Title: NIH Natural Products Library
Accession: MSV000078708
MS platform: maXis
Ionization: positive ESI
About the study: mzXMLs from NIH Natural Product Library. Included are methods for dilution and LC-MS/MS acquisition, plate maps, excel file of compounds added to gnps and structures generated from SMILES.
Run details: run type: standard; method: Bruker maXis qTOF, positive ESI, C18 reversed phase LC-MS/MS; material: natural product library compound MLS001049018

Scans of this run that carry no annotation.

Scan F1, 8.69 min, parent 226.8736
131.083 32
143.117 59
143.136 17
143.837 32
144.064 34
155.056 40
156.071 38
158.092 45
169.069 13
182.086 100
183.092 48
183.120 59
185.113 51
197.112 38
199.127 56
202.214 22
210.112 39
211.117 45
212.122 37

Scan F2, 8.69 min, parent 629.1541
132.106 55
158.961 55
161.064 72
181.054 63
184.888 89
216.929 72
239.117 63
253.075 100
308.187 62
311.059 58
441.221 62
451.460 65
477.281 60
503.328 57
561.321 74
561.411 60
598.367 77
610.689 82
622.918 54
627.282 58
627.419 91
627.501 58

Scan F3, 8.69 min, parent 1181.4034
158.960 3
226.950 4
407.240 11
519.366 100
520.367 26
521.375 7
685.442 7

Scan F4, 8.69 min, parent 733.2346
158.972 50
207.101 45
208.106 48
215.068 49
226.950 64
229.841 45
233.105 52
303.062 45
381.230 54
449.215 65
487.048 45
509.237 70
535.318 49
561.338 100
621.371 47
652.524 44
669.439 73
673.467 95
674.464 52
688.442 48
689.438 55
701.426 60

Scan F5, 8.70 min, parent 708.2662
123.044 23
191.137 21
217.906 25
218.918 25
224.090 20
227.964 23
243.964 29
265.110 19
300.883 20
327.073 30
382.374 20
437.284 29
439.200 28
440.169 23
495.262 64
551.328 100
607.393 27
620.912 22
645.390 19
663.448 41
705.476 22
705.518 26

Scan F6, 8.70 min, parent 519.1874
107.967 8
213.022 7
237.150 7
251.078 7
293.060 7
295.114 29
296.122 18
299.056 9
325.280 8
375.929 8
385.177 8
392.413 8
407.238 100
408.245 30
409.247 10
425.946 7
433.898 8
463.302 13
485.306 7
504.896 8
517.335 19
517.380 24

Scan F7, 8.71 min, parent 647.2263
121.016 29
150.977 21
155.019 19
197.980 20
242.096 17
252.110 20
293.070 17
311.076 18
352.261 21
360.323 20
374.306 20
391.318 27
405.188 17
535.321 100
536.327 32
573.519 18
623.698 17
635.016 19
644.187 18
645.470 27
645.507 35
645.613 20

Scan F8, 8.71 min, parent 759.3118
95.065 26
188.961 24
311.084 26
316.116 23
431.266 29
472.254 56
495.252 28
501.315 42
535.323 36
535.341 66
536.323 36
538.329 31
584.390 68
645.426 34
647.448 86
648.451 33
696.505 28
726.923 24
756.391 34
756.536 90
757.030 34
757.548 100

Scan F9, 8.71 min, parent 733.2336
202.166 48
226.952 89
255.932 57
270.975 42
279.087 47
383.359 57
385.192 44
427.179 40
479.378 42
479.806 41
495.234 39
519.381 40
520.915 39
561.334 100
562.341 71
621.352 49
622.396 39
664.398 43
669.431 45
673.465 78
674.522 52
730.530 60

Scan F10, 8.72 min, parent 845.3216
150.994 47
183.114 53
185.101 48
200.945 45
207.102 81
226.955 83
233.083 46
235.098 44
279.085 100
371.158 52
413.267 96
417.295 58
598.221 45
673.456 54
734.489 46
783.594 46
785.604 51
842.439 48
842.569 60
842.622 48
842.672 51
843.611 90

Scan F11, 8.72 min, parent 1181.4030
145.964 8
158.966 10
226.949 16
233.117 8
263.957 11
265.969 15
329.254 8
351.977 9
362.934 11
363.944 11
407.240 14
519.364 100
519.499 8
520.363 22
521.370 12
555.940 8
669.420 8
670.418 8
686.438 12
689.762 8
798.040 9
836.764 8

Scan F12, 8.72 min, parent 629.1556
115.111 77
138.868 74
163.075 81
184.909 72
197.112 75
226.962 100
235.057 75
251.788 77
252.878 72
308.184 87
320.242 94
335.226 94
343.124 81
365.144 77
366.904 87
384.326 92
449.251 68
546.412 70
601.438 89
625.633 81
626.992 66
627.506 68

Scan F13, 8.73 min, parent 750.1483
315.058 3
331.141 3
387.208 4
653.318 6
654.324 3
693.347 23
694.350 10
695.349 12
696.349 6
709.380 100
710.382 54
711.381 61
712.380 21
713.383 5

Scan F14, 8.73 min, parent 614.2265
141.166 6
151.091 7
170.064 6
243.942 6
274.251 7
340.141 7
372.181 9
390.184 27
391.184 8
391.209 12
406.342 7
478.211 7
501.994 8
502.310 100
503.315 26
504.099 8
504.309 12
558.383 9
559.342 7
611.422 7
611.923 8
612.386 12

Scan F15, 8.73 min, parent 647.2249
121.011 21
139.072 18
158.966 19
174.016 19
177.086 18
179.960 19
226.959 21
235.047 18
362.919 19
371.071 18
423.203 36
517.322 36
535.325 100
536.320 24
537.348 18
548.387 18
576.755 19
615.464 20
633.578 21
645.465 32
645.483 18
645.500 18

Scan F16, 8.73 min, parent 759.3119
112.854 25
226.952 31
274.146 33
275.140 31
293.060 25
320.151 66
423.201 27
424.198 36
431.236 32
517.307 28
532.298 28
535.330 76
536.330 47
584.396 42
585.378 59
647.445 70
648.458 52
696.514 47
714.387 41
756.535 100
757.041 30
757.539 95

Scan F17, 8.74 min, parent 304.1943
136.112 36
212.177 27
212.235 100
213.204 39
213.245 22
223.188 15
247.023 4
261.145 36
301.733 26

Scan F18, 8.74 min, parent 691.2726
216.911 20
226.951 19
242.924 20
258.988 16
293.844 20
309.138 21
312.292 17
343.018 17
422.311 16
449.253 16
459.291 21
575.026 20
577.366 34
577.375 56
578.356 17
579.386 22
580.358 30
582.760 17
610.556 21
687.439 47
688.437 44
689.495 100

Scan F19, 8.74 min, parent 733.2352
107.969 48
123.103 49
161.066 52
181.049 49
200.951 50
207.102 71
226.951 100
233.092 51
242.933 50
268.969 49
320.138 48
363.188 56
365.194 51
402.264 48
431.224 51
561.330 56
562.339 87
621.365 94
638.457 49
673.466 83
727.014 51
730.502 70

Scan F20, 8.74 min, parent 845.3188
129.058 39
161.101 36
177.088 41
188.111 35
193.021 37
217.086 54
233.082 39
267.136 38
279.085 52
297.096 47
365.281 42
369.979 38
380.178 40
428.163 37
604.458 41
616.338 35
730.506 36
735.491 37
785.594 44
842.643 59
843.592 69
843.641 100

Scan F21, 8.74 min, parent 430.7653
149.019 23
158.958 31
159.946 23
194.861 27
208.919 23
209.098 25
211.169 15
226.950 32
257.128 27
294.948 30
311.297 100
312.297 43
312.669 12
331.084 4
345.174 13
354.217 29
386.170 28
420.919 4
429.262 40

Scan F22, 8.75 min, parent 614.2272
156.086 6
283.089 8
313.328 6
316.115 8
334.123 18
367.267 9
373.184 6
374.187 6
384.670 7
389.930 7
390.193 29
391.188 9
428.245 9
446.253 12
502.315 100
503.315 17
504.299 7
511.344 7
531.361 7
558.380 7
611.933 13
612.413 8

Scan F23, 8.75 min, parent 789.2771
122.096 21
187.081 19
189.091 40
205.089 20
207.104 51
233.082 28
235.095 21
251.093 43
261.079 35
279.087 100
297.097 47
317.178 19
393.145 21
505.273 59
617.405 70
618.418 35
677.417 27
729.535 62
730.535 24
786.514 22
786.584 50
787.580 36

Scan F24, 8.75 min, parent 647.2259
191.049 16
226.971 17
234.145 17
235.047 16
293.163 19
311.056 15
346.288 15
347.173 16
347.270 16
359.410 16
372.165 26
423.194 22
523.509 16
535.325 100
536.323 26
537.321 16
582.833 19
606.394 17
606.889 16
612.408 20
640.718 15
645.490 79

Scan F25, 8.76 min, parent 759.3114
173.065 35
216.923 27
234.188 25
256.142 47
284.125 24
320.150 42
423.202 33
424.208 36
472.269 54
532.283 46
535.330 52
537.361 23
584.395 33
644.397 27
645.410 25
647.445 50
648.452 77
689.509 27
696.505 39
756.539 100
757.030 27
757.536 94

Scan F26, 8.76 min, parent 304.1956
114.936 5
124.861 50
177.062 33
204.044 5
212.238 100
213.239 73
238.221 5
262.121 39
288.161 38

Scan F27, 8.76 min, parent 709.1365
153.065 51
163.078 46
184.885 38
225.071 44
227.199 39
233.905 50
271.146 37
379.290 38
408.150 39
439.172 56
541.238 40
547.326 43
551.277 37
595.348 43
607.414 58
694.365 40
695.351 66
705.484 68
706.132 42
706.509 100
707.456 49
707.503 53

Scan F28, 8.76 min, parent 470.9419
116.054 44
117.056 15
128.147 16
130.076 18
158.964 17
172.116 100
173.113 18
174.111 30
175.121 12
184.891 17
190.071 15
204.089 18
263.321 14
266.100 13
286.038 15
288.041 16
301.174 14
311.797 13
316.191 18
396.795 15
467.699 23
469.207 12

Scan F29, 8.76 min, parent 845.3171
207.099 42
234.161 27
261.080 35
265.968 40
279.084 86
328.144 28
352.893 27
449.195 27
509.267 32
544.289 29
561.329 61
562.331 36
562.346 33
621.353 32
673.443 33
674.470 30
675.485 39
732.552 32
813.527 28
842.636 49
843.595 59
843.654 100

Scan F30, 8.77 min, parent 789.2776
122.096 16
161.097 19
187.074 17
189.091 21
207.101 42
233.081 48
235.094 21
251.086 19
261.075 16
279.085 100
297.097 28
505.277 32
506.279 15
565.293 16
617.395 34
618.402 26
677.418 23
678.425 16
729.526 43
730.528 21
786.576 15
787.578 26

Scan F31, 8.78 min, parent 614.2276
135.011 11
204.071 13
226.964 14
227.952 12
253.274 11
283.265 22
372.177 15
373.193 18
380.678 11
390.192 87
391.183 22
446.251 11
458.467 11
496.163 16
502.310 100
503.306 26
504.312 11
576.893 16
581.241 13
584.379 14
611.405 11
611.938 11

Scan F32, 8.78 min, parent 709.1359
147.118 30
193.048 30
199.095 34
216.919 53
226.948 49
252.081 27
261.119 30
262.104 27
265.239 32
307.097 31
315.062 27
385.258 27
392.326 30
429.275 30
457.237 34
473.855 34
491.193 30
551.302 30
607.393 28
664.919 31
674.923 30
707.472 100

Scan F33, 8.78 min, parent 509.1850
117.058 44
129.987 37
132.983 61
151.135 44
177.107 52
230.244 46
241.013 65
255.235 43
281.102 37
284.321 65
299.999 39
357.140 52
362.126 43
369.913 60
371.157 40
398.217 43
408.784 70
421.202 37
471.103 43
475.820 66
506.335 52
507.341 100

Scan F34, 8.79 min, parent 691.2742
189.127 13
216.923 12
219.138 11
226.967 12
265.959 18
320.148 11
348.171 10
371.170 10
455.196 12
466.260 15
467.267 11
491.983 10
526.224 15
545.458 12
577.372 14
579.384 14
579.467 10
580.384 16
630.519 10
687.439 11
688.956 11
689.497 100

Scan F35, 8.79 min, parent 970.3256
181.091 48
226.943 98
231.100 45
298.172 53
305.107 81
308.173 66
328.196 48
336.164 72
354.177 62
362.921 50
372.185 100
418.186 73
445.281 48
799.515 54
801.539 55
850.595 60
850.643 59
910.485 52
911.638 55
913.655 64
967.692 57
968.724 53

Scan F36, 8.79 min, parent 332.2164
118.055 5
130.994 50
154.090 45
192.896 26
219.927 5
236.033 29
240.267 100
241.266 45
243.851 9
249.951 5
255.141 5
301.135 21
301.169 41
305.199 30

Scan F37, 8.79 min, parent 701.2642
147.065 43
151.123 42
211.137 46
226.953 100
247.060 52
257.137 44
276.159 58
326.202 47
347.197 47
375.192 66
459.318 56
460.322 48
481.078 43
500.518 42
505.314 53
589.384 53
591.913 43
606.137 55
633.481 49
659.342 50
698.954 45
699.475 45

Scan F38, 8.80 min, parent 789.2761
122.098 15
187.074 16
189.090 17
205.087 15
207.104 34
226.953 22
233.082 20
235.095 23
251.091 18
279.085 100
280.085 16
297.096 23
317.167 15
505.274 28
617.397 47
618.405 24
619.416 26
677.419 20
729.524 82
730.529 33
786.582 49
787.589 26

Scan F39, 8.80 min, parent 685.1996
172.834 73
173.080 70
230.117 68
254.275 60
272.092 62
306.212 70
325.063 96
346.794 65
360.018 61
398.364 61
465.264 68
515.219 70
522.309 69
573.389 100
575.344 65
577.361 83
603.924 65
610.392 57
613.252 56
635.426 68
653.371 61
683.443 96

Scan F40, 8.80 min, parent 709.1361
97.002 46
107.963 47
129.987 40
185.114 43
217.127 39
226.954 66
243.935 47
267.874 39
269.100 39
311.943 47
324.160 41
332.218 41
387.213 64
439.152 50
487.183 39
489.840 49
571.270 45
639.310 39
705.437 58
705.509 53
706.529 100
707.476 55

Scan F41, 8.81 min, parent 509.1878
121.062 41
127.033 39
158.965 28
165.086 33
234.083 32
283.952 40
292.150 23
341.194 28
342.166 27
357.110 29
357.144 38
371.097 27
371.153 43
371.181 44
397.243 73
434.888 42
456.318 40
469.247 36
499.316 28
506.342 28
507.320 100
507.380 35

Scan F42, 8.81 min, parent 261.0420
136.076 88
187.121 76
191.164 12
218.099 100
219.106 66
232.096 66
234.111 44
245.121 88
246.110 29
247.097 44
247.128 76
259.122 78

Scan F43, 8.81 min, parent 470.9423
116.055 52
117.056 22
123.114 34
129.983 28
134.994 24
172.114 100
173.120 30
184.882 19
198.986 21
200.967 30
247.091 22
279.127 29
286.042 18
301.169 28
329.185 32
332.218 24
385.191 20
390.145 22
452.398 24
453.321 19
468.377 26
469.384 37

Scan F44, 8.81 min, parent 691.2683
135.001 22
184.887 21
198.848 20
200.960 29
203.060 19
226.946 43
253.825 27
258.194 21
290.133 21
296.277 28
298.161 20
355.975 24
465.247 27
541.402 21
577.370 30
579.389 29
602.355 20
628.861 21
672.206 23
688.432 28
688.486 26
689.492 100

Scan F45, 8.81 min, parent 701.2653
158.962 59
226.951 100
274.138 23
319.127 23
321.107 23
350.151 27
351.174 26
376.169 23
403.232 23
446.314 23
456.854 26
459.324 51
461.303 25
487.222 23
488.291 29
534.331 24
589.384 30
590.401 34
665.450 23
677.386 32
695.795 24
699.496 36

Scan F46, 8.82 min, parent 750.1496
693.349 20
694.351 9
695.348 9
709.379 100
710.381 52
711.378 46
712.380 20
713.382 3

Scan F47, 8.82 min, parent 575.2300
129.985 16
186.863 22
251.052 18
263.957 16
288.732 16
316.272 17
333.166 33
351.177 51
352.171 18
354.183 16
371.153 26
372.168 17
385.915 20
386.291 19
439.096 19
459.504 17
463.301 100
463.377 19
464.304 43
469.874 16
487.030 17
573.396 35

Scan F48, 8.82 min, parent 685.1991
119.080 39
123.090 41
130.160 48
133.110 40
149.063 41
197.081 53
261.905 37
280.076 38
295.022 37
298.103 41
325.080 60
325.333 38
362.161 39
372.187 41
402.148 44
403.106 41
474.272 45
575.374 41
577.380 100
681.543 40
682.396 54
683.420 92

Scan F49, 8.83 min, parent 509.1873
127.036 71
135.004 49
158.974 89
173.122 51
201.106 49
205.048 65
226.956 65
256.289 74
285.101 60
288.887 66
312.331 77
369.351 57
371.157 100
397.235 80
413.194 66
413.846 48
420.231 49
425.465 98
440.778 54
469.382 54
506.341 51
507.325 62

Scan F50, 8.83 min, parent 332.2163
109.077 55
117.069 46
119.091 37
129.989 32
220.144 37
240.268 100
269.270 45
287.161 45
296.700 5
303.941 5
330.324 31

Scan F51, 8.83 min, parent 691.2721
129.996 12
140.102 14
192.065 17
226.951 25
265.961 13
266.206 14
300.731 14
335.111 17
366.713 16
465.243 27
466.237 24
467.261 26
577.370 16
578.027 13
578.374 33
579.378 33
605.432 19
654.329 12
678.564 12
687.422 13
687.490 13
689.501 100

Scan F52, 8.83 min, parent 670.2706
121.016 42
158.964 62
169.084 30
226.959 36
283.266 67
311.295 58
312.297 36
334.129 51
335.131 32
369.156 33
389.198 31
428.238 51
433.260 31
446.242 40
501.953 31
515.333 34
558.375 100
559.377 46
609.528 32
667.548 40
668.421 41
668.600 54

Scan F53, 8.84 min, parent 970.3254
137.014 41
226.951 100
233.977 40
287.099 56
308.168 50
309.131 47
333.095 84
354.165 61
372.173 47
382.165 68
418.182 44
626.344 49
738.498 43
739.490 39
798.483 45
799.522 57
910.623 88
911.634 80
913.676 82
966.689 61
968.655 50
968.723 47

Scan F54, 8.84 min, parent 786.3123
122.095 25
189.090 75
205.088 29
207.102 52
215.072 32
233.083 41
251.094 39
261.076 33
279.084 100
297.097 53
353.154 41
505.271 48
506.283 25
562.304 28
562.336 24
565.292 29
617.400 67
618.396 41
674.464 32
729.526 67
730.527 31
784.552 26

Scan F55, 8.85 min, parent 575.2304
131.838 6
166.026 6
178.125 6
195.965 8
234.791 6
238.129 7
305.293 7
310.858 7
334.187 10
351.173 24
352.182 13
353.064 7
367.964 6
371.165 10
422.240 7
427.380 6
461.845 6
463.303 100
464.305 44
499.294 6
552.504 7
573.386 10

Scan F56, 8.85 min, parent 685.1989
117.071 46
179.029 41
200.102 47
225.058 41
226.957 73
243.945 68
297.200 41
313.883 43
314.148 40
327.296 45
337.938 46
350.194 45
447.229 67
448.234 40
465.253 58
466.265 40
552.334 42
577.377 57
597.325 45
601.345 42
673.451 46
683.435 100

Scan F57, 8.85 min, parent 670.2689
104.084 32
226.948 30
238.179 32
242.926 26
265.953 23
283.260 96
311.297 100
313.298 24
327.973 25
334.126 39
358.101 22
373.159 23
391.274 23
395.716 29
446.248 67
474.427 25
505.267 24
558.370 86
559.378 37
667.344 23
667.506 31
668.649 41

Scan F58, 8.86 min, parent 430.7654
104.998 25
158.901 25
158.966 43
161.154 14
169.089 9
184.887 27
193.042 21
207.088 25
226.955 25
250.104 24
266.128 12
299.841 13
311.286 100
312.299 15
313.665 10
313.746 12
314.303 27
367.113 14
369.160 26
428.377 19
429.234 18

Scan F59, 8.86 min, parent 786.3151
122.097 30
158.959 26
161.093 18
187.072 20
189.091 17
191.069 19
205.087 30
207.104 52
233.082 82
261.076 21
279.084 100
353.165 16
393.149 18
505.275 65
560.313 15
565.307 24
617.395 53
618.401 19
674.464 32
677.419 31
729.521 49
784.558 25

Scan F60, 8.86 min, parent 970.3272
158.963 63
165.061 52
216.920 46
226.951 100
245.255 59
287.092 78
298.190 84
308.160 64
325.024 46
328.225 48
336.164 50
351.104 75
355.175 68
358.180 47
378.166 47
400.167 83
419.190 50
716.448 50
738.531 46
851.614 58
910.622 56
913.664 60
